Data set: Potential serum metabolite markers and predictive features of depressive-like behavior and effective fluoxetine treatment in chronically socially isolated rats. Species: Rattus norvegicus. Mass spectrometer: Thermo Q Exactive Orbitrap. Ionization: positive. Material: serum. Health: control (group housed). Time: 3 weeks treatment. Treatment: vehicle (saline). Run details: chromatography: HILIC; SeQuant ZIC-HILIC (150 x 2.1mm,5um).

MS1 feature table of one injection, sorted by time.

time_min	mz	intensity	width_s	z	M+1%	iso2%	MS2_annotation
0.11	83.0602	5.2e7	13	1	5	-
0.41	100.0756	2.3e6	21	-	-	-
0.47	83.0603	4.8e7	14	-	-	-
0.88	429.3719	2.7e7	10	1	35	5	C29H49O2+
0.88	369.3508	1.5e7	10	1	31	4	C27H45+
0.88	680.4781	2.7e6	20	-	-	-
0.88	447.3823	2.6e6	10	1	30	-	C29H51O3+
0.88	367.3351	2.3e6	10	1	31	-
0.88	445.3665	1.9e6	10	1	32	-	C29H49O3+
0.88	722.6056	1.8e6	14	1	54	-
0.88	738.6006	1.7e6	14	-	-	-
0.94	83.0603	5.2e7	32	1	0	-
0.94	338.3411	3.8e7	10	1	24	-	C22H44NO+
0.94	228.1954	8.6e6	14	1	14	-	C13H26NO2+
0.94	209.1533	3.8e6	14	-	-	-	C13H21O2+
0.94	301.2155	3.1e6	14	-	-	-
0.94	118.0649	2.2e6	14	-	-	-
0.94	303.2310	1.9e6	14	-	-	-
0.99	183.1013	2.6e6	17	-	-	-
0.99	73.0647	2.1e6	10	-	-	-
1.05	83.0602	1.2e8	14	1	0	-
1.05	195.1224	7.4e6	10	-	-	-
1.05	81.0447	6.5e6	17	-	-	-
1.05	84.0636	6.0e6	21	1	2	-
1.05	300.2009	4.2e6	10	-	-	-
1.05	100.0755	3.6e6	14	-	-	-
1.05	344.2270	3.0e6	14	-	-	-	C14H34NO8+
1.11	223.0516	7.1e6	11	1	12	30
1.17	254.0937	2.6e7	11	1	14	33
1.17	152.1068	9.7e6	11	-	-	-	C9H14NO+
1.17	205.0412	3.9e6	11	-	-	-	C12H10ClO+
1.17	177.0463	1.9e6	11	-	-	-	C11H10Cl+
1.34	202.0859	2.7e6	14	1	14	-
1.40	240.0782	5.6e7	14	1	13	32	C12H15ClNO2+
1.40	195.1224	3.0e6	14	1	8	-
1.40	205.0412	2.2e6	14	-	-	-
1.40	210.1121	1.8e6	10	-	-	-	C11H16NO3+
1.40	177.0463	1.7e6	14	-	-	-
1.46	144.9819	1.8e6	41	1	4	45
1.51	239.1485	5.4e6	10	-	-	-
1.51	256.1749	2.6e6	10	-	-	-
1.56	123.0551	1.6e8	13	1	7	-
1.56	426.3203	8.2e6	10	-	-	-	C24H44NO5+
1.56	344.2269	6.4e6	13	-	-	-
1.56	146.0597	5.3e6	10	-	-	-
1.56	206.1383	3.4e6	10	-	-	-	Dexpanthenol, C9H19NO4 [M+H]+
1.56	118.0649	2.9e6	13	-	-	-
1.56	174.0546	2.3e6	10	-	-	-
1.56	355.2621	2.2e6	10	-	-	-
1.56	373.2727	1.8e6	10	-	-	-
1.56	180.0651	1.8e6	16	-	-	-
1.56	196.0964	1.6e6	13	-	-	-
1.62	81.0446	5.5e6	13	-	-	-
1.62	388.2532	4.2e6	10	-	-	-
1.62	219.1124	2.6e6	13	-	-	-	N-Acetylserotonin, C12H14N2O2 [M+H]+
1.62	111.0551	1.7e6	13	-	-	-	C5H7N2O+
1.73	432.2792	2.0e6	13	-	-	-
1.78	220.1174	2.5e7	13	1	10	-	pantothenic acid, C9H17NO5 [M+H]+
1.78	386.1353	1.2e7	13	1	19	30
1.78	121.0393	6.4e6	13	-	-	-	C6H5N2O+
1.78	139.0499	4.5e6	13	-	-	-	C6H7N2O2+
1.78	100.0755	1.8e6	46	-	-	-
1.84	153.0657	1.0e8	13	1	8	-
1.84	177.0656	4.9e7	13	1	9	-
1.84	154.0496	2.0e7	13	1	8	-	C7H8NO3+
1.84	136.0391	6.8e6	13	1	7	-	C7H6NO2+
1.84	108.0442	3.0e6	13	-	-	-	C6H6NO+
2.00	83.0603	8.0e7	23	1	0	-
2.00	168.0386	7.9e6	16	-	-	-
2.00	185.1281	5.8e6	13	1	10	-	C9H17N2O2+
2.05	649.4745	5.6e6	13	1	44	9
2.05	224.0719	2.0e6	26	1	6	34
2.05	224.0742	1.7e6	23	1	7	40
2.11	151.0612	2.3e6	10	1	8	25	C6H7N4O+
2.16	224.0833	3.0e8	26	1	13	32	C12H15ClNO+
2.16	83.0602	8.3e7	10	1	5	-
2.16	207.0568	7.6e7	26	1	12	31	C12H12ClO+
2.16	166.0416	3.2e7	26	1	9	30	C9H9ClN+
2.16	125.0151	2.8e7	26	1	7	31	C7H6Cl+
2.16	179.0619	1.9e7	26	1	11	32	C11H12Cl+
2.16	206.0728	4.2e6	26	1	12	31
2.16	163.0306	2.4e6	26	1	11	36	C10H8Cl+
2.16	189.0462	2.2e6	26	-	-	-	C12H10Cl+
2.16	165.0099	1.9e6	26	1	9	30
2.27	254.0936	6.7e6	33	1	13	29	C13H17ClNO2+
2.33	83.0602	8.2e7	20	1	5	-
2.33	95.0602	2.4e6	17	-	-	-	C5H7N2+
2.55	83.0603	4.5e7	13	1	6	-
2.60	100.0755	2.0e6	23	1	6	-
2.66	86.0598	3.9e6	20	1	8	-	C4H8NO+
2.66	251.1207	2.1e6	13	1	12	5	C13H19N2OS+
2.72	150.0581	1.7e7	13	1	5	5
2.72	95.0602	2.5e6	23	-	-	-
2.72	147.0762	2.2e6	10	-	-	-
2.72	649.4746	1.8e6	13	1	46	-
2.77	81.0447	5.9e6	49	-	-	-	C4H5N2+
2.77	402.1306	5.8e6	13	1	19	30
2.77	170.0809	2.7e6	16	1	9	-	C8H12NO3+
2.82	400.1148	1.9e6	13	1	19	27
2.88	184.0602	5.5e6	13	1	8	-
2.88	195.1125	2.1e6	13	-	-	-	C10H15N2O2+
2.93	217.1179	4.5e6	13	-	-	-	C9H17N2O4+
2.93	130.0497	3.0e6	13	-	-	-
2.99	162.0581	5.4e7	10	1	7	5	C6H12NO2S+
3.04	166.0652	1.0e7	16	1	4	5
3.10	326.3772	6.7e6	13	1	23	-	C22H48N [M]+
3.10	298.3460	5.3e6	10	1	21	-	C20H44N+
3.15	238.1115	9.5e6	19	1	12	16
3.15	238.1091	7.9e6	19	1	14	98
3.15	163.0306	3.7e6	19	1	12	31
3.15	152.0259	2.8e6	23	1	17	30
3.15	238.0792	2.0e6	19	-	-	-
3.15	360.3615	2.0e6	13	-	-	-	C25H46N+
3.20	238.0990	1.2e9	19	1	14	32	Ketamine, C13H16ClNO [M+H]+
3.20	125.0151	4.5e7	19	1	8	30	C7H6Cl+
3.20	207.0568	4.4e7	19	1	13	31	C12H12ClO+
3.20	166.0416	4.0e7	23	1	9	31	C9H9ClN+
3.20	179.0619	2.0e7	19	1	12	32	C11H12Cl+
3.20	220.0884	1.8e7	19	1	13	29	C13H15ClN+
3.20	304.2991	6.9e6	10	-	-	-	C21H38N [M]+
3.20	239.0970	6.3e6	19	-	-	-
3.20	332.3302	4.5e6	13	-	-	-	C23H42N [M]+
3.20	189.0463	3.0e6	19	1	16	31	C12H10Cl+
3.20	165.0099	2.6e6	23	1	12	35
3.20	165.0463	2.4e6	19	-	-	-
3.20	128.0619	2.2e6	16	-	-	-
3.20	241.0935	1.9e6	23	-	-	-
3.20	721.2112	1.7e6	13	1	51	91
3.26	83.0602	8.7e7	36	1	4	-
3.37	240.0789	8.4e6	13	1	12	30
3.37	81.0446	5.5e6	16	-	-	-
3.37	61.0388	5.0e6	23	-	-	-
3.37	412.3199	1.7e6	13	-	-	-
3.42	298.3461	4.0e6	13	1	24	-	C20H44N+
3.53	102.0660	7.5e7	16	1	0	-
3.53	121.0718	1.5e7	13	-	-	-
3.53	62.0431	7.6e6	13	-	-	-
3.53	62.0367	4.9e6	13	-	-	-
3.53	61.0413	3.8e6	13	1	9	-
3.53	100.0755	2.4e6	42	1	5	21
3.58	61.0398	5.3e8	13	1	0	-
3.58	224.0832	1.8e8	13	1	13	32	C12H15ClNO+
3.58	207.0567	4.6e7	13	1	12	32
3.58	125.0150	2.1e7	13	1	7	32	C7H6Cl+
3.58	166.0415	1.9e7	13	1	9	31	C9H9ClN+
3.58	179.0618	1.2e7	13	1	10	31	C11H12Cl+
3.58	103.0693	2.5e6	16	1	10	-
3.58	206.0727	2.5e6	13	1	14	26
3.63	139.0499	2.5e6	13	-	-	-	C6H7N2O2+
3.63	242.2834	1.7e6	13	-	-	-
3.69	286.3096	2.0e7	13	1	20	-
3.69	81.0446	5.8e6	52	-	-	-
3.69	95.0602	2.5e6	33	-	-	-
3.74	84.0636	4.2e6	33	-	-	-
3.74	214.2526	2.4e6	13	-	-	-	C14H32N+
3.74	256.2992	1.8e6	13	-	-	-	C17H38N+
3.80	258.2785	1.8e8	10	1	17	1
3.80	478.3812	5.6e6	13	-	-	-
3.85	228.2680	9.2e6	13	1	13	-	C15H34N+
3.85	148.0424	6.8e6	16	1	6	-	C5H10NO2S+
3.91	221.1104	1.4e9	13	1	12	4	Xylazine, C12H16N2S [M+H]+
3.91	230.2472	1.1e8	13	1	15	-
3.91	83.0602	8.5e7	52	-	-	-
3.91	504.2085	9.3e6	13	-	-	-
3.91	222.1087	7.6e6	16	-	-	-
3.91	477.1893	2.8e6	13	-	-	-
3.96	83.0602	8.5e7	29	1	5	-
3.96	200.2369	1.5e7	13	-	-	-	C13H30N+
3.96	133.0605	5.5e6	10	-	-	-
3.96	316.3201	4.7e6	10	1	21	-	C19H42NO2+
3.96	130.1588	2.5e6	13	-	-	-
3.96	115.0500	1.9e6	13	-	-	-
4.07	238.0990	6.8e8	13	1	14	32	Ketamine, C13H16ClNO [M+H]+
4.07	125.0151	2.5e7	13	1	5	31	C7H6Cl+
4.07	207.0568	2.5e7	13	1	13	32	C12H12ClO+
4.07	166.0416	2.4e7	13	1	9	-	C9H9ClN+
4.07	288.2889	1.3e7	13	1	21	2
4.07	220.0884	9.1e6	13	-	-	-	C13H15ClN+
4.07	181.0589	3.3e6	13	1	13	-
4.07	222.0856	2.8e6	13	1	12	-
4.07	163.0306	2.0e6	13	-	-	-	C10H8Cl+
4.07	152.0259	1.7e6	13	1	13	32
4.07	189.0463	1.7e6	13	-	-	-	C12H10Cl+
4.12	239.0968	3.6e6	16	-	-	-
4.34	61.0398	7.6e6	17	-	-	-
4.34	100.0755	3.3e6	23	-	-	-
4.34	272.2941	2.7e6	13	1	18	-
4.40	83.0603	6.8e7	56	-	-	-
4.40	253.1000	2.3e7	20	1	13	4	C12H17N2O2S+
4.40	288.2890	8.9e6	13	1	17	-	C17H38NO2+
4.40	148.0425	2.6e6	63	-	-	-	C5H10NO2S+
4.40	318.2995	2.5e6	13	1	18	-
4.45	274.2734	1.1e7	13	1	16	1	C16H36NO2+
4.51	244.2630	6.8e6	23	1	16	1	C15H34NO+
4.56	61.0398	5.5e6	20	-	-	-
4.56	230.2475	3.1e6	13	1	14	-
4.62	246.2423	4.1e6	13	1	14	-
4.62	95.0602	2.4e6	33	-	-	-
4.67	134.0599	2.8e7	23	1	8	-
4.73	237.1052	1.0e7	13	1	11	-	C12H17N2OS+
4.73	100.0755	2.9e6	17	-	-	-
4.78	61.0398	5.6e6	40	-	-	-
4.78	81.0447	5.4e6	26	-	-	-
4.84	139.0500	1.2e7	17	1	7	-	Urocanic acid, C6H6N2O2 [M+H]+
4.84	262.2372	6.2e6	13	1	15	-	C14H32NO3+
4.89	100.0756	3.2e6	17	-	-	-
4.89	95.0603	2.8e6	23	-	-	-	C5H7N2+
4.95	218.2113	2.3e7	13	1	13	1
4.95	136.0617	3.6e6	13	1	6	-
4.95	84.0636	3.1e6	17	-	-	-
4.95	144.9819	1.8e6	95	-	-	-
5.00	334.2371	2.2e6	17	1	21	2
5.00	144.1382	2.1e6	13	1	8	-
5.23	189.0869	3.2e6	20	1	8	1
5.23	100.0756	2.4e6	13	-	-	-
5.23	130.0498	1.7e6	20	1	5	-	C5H8NO3+
5.34	83.0603	4.9e7	20	-	-	-
5.62	448.3414	1.9e6	17	1	28	-	C27H46NO4+
5.67	61.0399	2.6e6	13	-	-	-
5.73	163.0864	7.7e6	17	1	10	-	C9H11N2O+
5.73	146.0599	1.8e6	14	-	-	-
5.79	426.3572	9.2e6	13	1	27	-	C25H48NO4+
5.79	428.3731	4.2e6	17	1	28	5
5.79	182.1537	2.8e6	13	1	12	-
5.84	328.1384	6.9e6	17	1	15	2	C15H22NO7+
5.84	424.3413	5.2e6	13	1	26	-	C25H46NO4+
5.90	400.3414	1.3e7	13	1	25	3	C23H46NO4+
5.90	95.0603	2.6e6	90	-	-	-	C5H7N2+
5.90	398.3256	1.9e6	13	1	21	-	C23H44NO4+
5.95	83.0603	9.1e7	47	-	-	-
5.95	253.1001	8.9e7	13	1	12	5	C12H17N2O2S+
5.95	81.0447	5.9e6	50	-	-	-
6.07	372.3100	4.2e6	17	1	22	-	CAR 14:0, C21H41NO4 [M+H]+
6.12	294.1541	2.0e7	20	1	14	2
6.18	344.2787	3.0e6	13	1	21	-
6.23	252.0781	2.1e7	13	1	13	32	C13H15ClNO2+
6.23	100.0756	3.3e6	67	-	-	-
6.29	83.0603	1.1e8	20	1	4	-
6.45	254.0937	2.0e7	20	-	-	-	C13H17ClNO2+
6.45	256.0908	6.5e6	20	1	12	-
6.45	209.0725	3.2e6	13	-	-	-	C12H14ClO+
6.45	226.0990	2.7e6	13	1	12	30	C12H17ClNO+
6.45	314.2318	1.7e6	13	1	18	-	CAR 10:1, C17H31NO4 [M+H]+
6.56	238.0626	5.9e6	17	1	12	32	C12H13ClNO2+
6.56	193.0412	1.6e6	17	1	13	29
6.62	240.0784	1.5e8	16	1	13	32
6.62	195.0570	1.2e7	16	1	10	33	C11H12ClO+
6.62	166.0722	1.1e7	13	1	6	3
6.62	177.0464	8.2e6	16	1	11	30	C11H10Cl+
6.62	205.0413	6.4e6	16	1	13	30	C12H10ClO+
6.62	223.0517	4.0e6	16	1	11	30	C12H12ClO2+
6.62	61.0398	3.9e6	36	-	-	-
6.62	151.0308	3.6e6	16	1	9	29	C9H8Cl+
6.62	166.0416	3.2e6	23	1	9	27	C9H9ClN+
6.62	125.0151	3.0e6	16	1	8	31	C7H6Cl+
6.62	222.0678	2.4e6	16	1	11	27	C12H13ClNO+
6.62	142.0776	2.1e6	16	1	10	-
6.62	138.9944	1.7e6	16	1	6	29
6.67	84.0636	7.4e6	33	-	-	-
6.67	300.2891	5.0e6	13	1	19	-
6.67	282.2785	2.2e6	10	-	-	-
6.73	156.1382	7.5e6	17	1	10	-
6.73	74.0600	2.3e6	17	1	3	-
6.84	100.0756	4.2e6	30	-	-	-
6.90	61.0398	4.3e6	34	-	-	-
6.90	752.5568	2.1e6	14	1	48	-
6.90	144.9819	1.8e6	17	-	-	-
6.96	83.0603	1.6e8	37	1	5	-
6.96	280.1384	5.6e6	14	1	11	-	C11H22NO7+
6.96	260.1850	3.0e6	14	-	-	-
6.96	768.5517	2.0e6	10	1	45	-
6.96	533.3245	2.0e6	14	1	30	-
7.07	242.0936	3.2e6	14	1	15	35
7.18	192.1593	4.8e6	13	1	11	-	C9H22NO3+
7.18	279.1697	2.7e6	13	1	14	-
7.24	246.1696	3.8e7	10	1	13	1
7.24	142.1225	1.2e7	13	1	9	-	C8H16NO+
7.24	267.1156	1.6e6	13	1	12	5
7.29	116.1068	2.2e7	13	1	6	-	C6H14NO+
7.29	312.1103	2.3e6	17	1	11	-	C11H22NO7S+
7.35	245.1854	4.2e6	13	1	12	-	C12H25N2O3+
7.35	132.1017	2.7e6	20	-	-	-
7.40	173.0917	3.0e6	13	1	10	-
7.46	83.0603	1.7e8	37	-	-	-
7.46	232.1539	1.4e8	13	1	12	1	C11H22NO4+
7.46	60.0446	2.3e6	83	-	-	-
7.51	144.9819	2.0e6	16	-	-	-
7.57	100.0755	5.8e6	43	-	-	-
7.57	173.0919	3.5e6	16	1	9	-
7.62	112.0504	4.0e6	13	1	5	2
7.62	258.1079	2.5e6	13	-	-	-
7.62	86.0962	2.0e6	43	1	7	-	C5H12N+
7.68	83.0603	1.4e8	13	-	-	-
7.73	100.0755	6.6e6	30	1	6	-
7.73	202.1071	6.0e6	13	1	9	-	C9H16NO4+
7.73	95.0602	2.6e6	80	-	-	-	C5H7N2+
7.73	204.0864	1.9e6	13	-	-	-
7.84	466.3286	3.7e6	10	1	25	-
7.84	226.0818	3.0e6	10	-	-	-	C9H12N3O4+
7.90	438.2968	5.5e6	10	-	-	-	C21H44NO6P [M+H]+
7.90	464.3127	3.5e6	10	1	24	-
7.95	218.1384	2.2e8	13	1	11	1
7.95	160.1329	1.9e7	10	1	9	-	C8H18NO2+
7.95	502.2920	1.7e7	10	1	25	-
7.95	81.0447	6.5e6	17	-	-	-
7.95	186.0581	4.4e6	13	1	8	5	C8H12NO2S+
7.95	343.2947	4.0e6	10	1	18	-	Lauramidopropyl betaine, C19H38N2O3 [M+H]+
7.95	526.2919	3.2e6	13	-	-	-	LPE 22:6, C27H44NO7P [M+H]+
7.95	285.0822	2.3e6	13	-	-	-
7.95	528.3079	2.1e6	13	-	-	-
8.01	482.3236	4.0e7	13	1	27	5
8.01	480.3082	1.1e7	13	1	26	-	LPE 18:1, C23H46NO7P [M+H]+
8.01	84.0636	8.9e6	57	1	2	-
8.01	132.1017	5.1e6	46	-	-	-	C6H14NO2+
8.01	229.1542	3.3e6	10	-	-	-	C11H21N2O3+
8.06	454.2922	3.8e7	13	1	23	4	LPE 16:0, C21H44NO7P [M+H]+
8.06	478.2923	1.7e7	10	1	26	-
8.06	207.1125	1.5e7	13	-	-	-	C11H15N2O2+
8.06	601.3336	2.2e6	13	1	29	-
8.06	583.3231	2.0e6	13	1	28	-
8.12	173.1283	4.5e7	13	-	-	-	C8H17N2O2+
8.12	167.0925	1.1e7	10	-	-	-	C7H11N4O+
8.12	72.0807	8.1e6	10	-	-	-
8.17	83.0602	1.8e8	53	1	0	-
8.17	830.5682	2.6e7	10	1	52	29
8.17	81.0447	7.3e6	24	-	-	-
8.17	166.0860	2.4e6	24	-	-	-	C9H12NO2+
8.23	810.6002	1.2e8	10	1	49	14	PC 38:4, C46H84NO8P [M+H]+
8.23	808.5839	5.3e7	10	1	46	-
8.23	806.5687	4.0e7	14	1	50	-	PC 38:6, C46H80NO8P [M+H]+
8.23	834.5990	1.7e7	14	1	52	-	C48H85NO8P+
8.23	836.6134	1.1e7	14	1	51	29
8.23	796.5834	4.2e6	10	1	53	16
8.23	766.5734	1.9e6	14	-	-	-
8.29	782.5692	1.1e8	14	1	49	29
8.29	126.0661	5.2e6	10	-	-	-	5-methylcytosine, C5H7N3O [M+H]+
8.29	826.5930	4.1e6	14	1	44	15
8.29	780.5528	3.0e6	14	1	48	-
8.29	794.6040	2.6e6	10	1	53	-
8.29	768.5884	2.2e6	10	1	50	12
8.29	824.5776	1.7e6	14	1	48	-
8.35	786.5996	7.3e7	10	1	47	15	PC 36:2, C44H84NO8P [M+H]+
8.35	756.5523	5.3e6	13	1	49	-	C42H79NO8P+
8.35	798.5623	3.9e6	27	1	54	-
8.40	758.5687	1.6e8	13	1	46	-	PC 34:2, C42H80NO8P [M+H]+
8.40	76.0756	1.3e7	13	1	3	-
8.40	151.1438	5.3e6	10	-	-	-
8.40	730.5366	3.5e6	10	1	44	-
8.40	772.5832	3.4e6	13	1	55	-
8.40	744.5524	3.4e6	10	1	51	-
8.40	861.6663	2.6e6	10	-	-	-
8.40	746.5663	2.1e6	10	1	42	-
8.40	84.5080	1.7e6	10	-	-	-
8.46	104.1068	5.9e8	13	1	5	-
8.46	166.0860	2.6e8	10	1	8	-	Phenylalanine, C9H11NO2 [M+H]+
8.46	120.0806	2.4e8	10	1	9	-	C8H10N+
8.46	176.1131	4.6e7	10	-	-	-
8.46	129.1044	3.5e7	10	-	-	-
8.46	734.5674	1.9e7	13	1	45	11
8.46	118.0649	1.5e7	10	1	7	-
8.46	144.0805	1.2e7	10	-	-	-	C10H10N+
8.46	732.5521	7.9e6	10	1	45	-
8.46	103.0541	7.5e6	10	-	-	-
8.46	132.1016	5.9e6	13	-	-	-
8.46	802.5931	4.7e6	13	1	50	15
8.46	175.1098	3.4e6	10	-	-	-
8.46	746.6034	3.4e6	10	1	49	11
8.46	60.0809	2.8e6	10	-	-	-
8.46	800.5767	2.7e6	13	1	45	-
8.46	128.1010	2.5e6	10	-	-	-
8.46	105.1038	2.4e6	13	-	-	-
8.46	149.0594	2.2e6	10	-	-	-
8.46	706.5361	2.1e6	10	1	48	-
8.46	720.5517	2.0e6	10	-	-	-
8.46	111.0809	1.7e6	10	-	-	-
8.51	774.5619	1.1e7	13	1	47	13
8.51	104.1096	3.7e6	10	-	-	-
8.51	720.5875	2.0e6	13	-	-	-
8.57	204.1226	2.6e8	13	1	10	1	Acetylcarnitine, C9H17NO4 [M+H]+
8.57	86.0961	4.0e7	13	-	-	-	C5H12N+
8.57	100.0755	2.9e6	30	-	-	-
8.57	814.5565	2.5e6	16	1	57	24	C44H81NO10P+
8.57	830.5511	2.1e6	16	1	59	20
8.62	132.1017	1.0e9	13	1	7	-
8.62	86.0962	1.5e8	13	1	6	-	C5H12N+
8.62	209.0915	2.1e7	13	-	-	-	Kynurenine, C10H12N2O3 [M+H]+
8.62	92.1100	1.0e7	13	-	-	-
8.62	159.1124	6.9e6	13	-	-	-	C7H15N2O2+
8.62	138.1153	3.3e6	13	-	-	-
8.62	133.0987	3.3e6	10	-	-	-
8.62	136.0752	3.1e6	13	-	-	-	C8H10NO+
8.62	146.0597	2.9e6	13	-	-	-
8.68	114.0660	4.3e8	13	1	4	-
8.73	112.0504	2.5e8	10	1	5	-
8.73	228.0974	4.6e7	10	-	-	-	Deoxycytidine, C9H13N3O4 [M+H]+
8.73	341.1560	4.5e7	10	-	-	-
8.73	805.6191	2.2e6	10	-	-	-
8.84	132.1017	6.2e8	13	-	-	-
8.84	813.6821	4.0e7	13	1	50	21
8.84	811.6667	2.0e7	13	1	52	-	SM 42:3;O2, C47H91N2O6P [M+H]+
